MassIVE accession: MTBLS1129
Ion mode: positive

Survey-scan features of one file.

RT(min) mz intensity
9.78 229.142 8.8e3
9.81 229.139 9.2e3
9.86 416.363 8.3e3
9.87 220.026 6.0e3
9.93 229.142 9.5e3
9.95 220.023 6.2e3
9.98 217.104 1.6e4
10.00 209.200 2.1e4
10.00 312.326 9.9e3
10.00 338.340 8.1e3
10.00 167.994 6.8e3
10.00 346.257 6.3e3
10.00 310.309 6.0e3
10.01 229.139 1.2e4
10.01 760.580 6.4e3
10.01 359.238 5.8e3
10.03 217.104 1.8e4
10.03 220.026 5.5e3
10.09 229.142 9.9e3
10.10 236.073 5.6e3
10.12 558.485 1.4e4
10.13 518.491 7.6e3
10.14 220.023 5.9e3
10.17 576.408 6.1e3
10.18 431.379 8.4e3
10.19 430.377 4.1e4
10.22 217.107 1.7e4
10.23 217.104 1.7e4
10.23 226.948 7.9e3
10.24 261.130 1.5e4
10.24 220.026 6.0e3
10.25 229.139 1.0e4
10.29 236.070 6.0e3
10.36 229.139 8.2e3
10.41 229.139 8.6e3
10.41 229.142 9.0e3
10.47 220.023 6.2e3
10.50 369.353 5.7e4
10.50 279.093 4.6e4
10.50 140.999 1.4e4
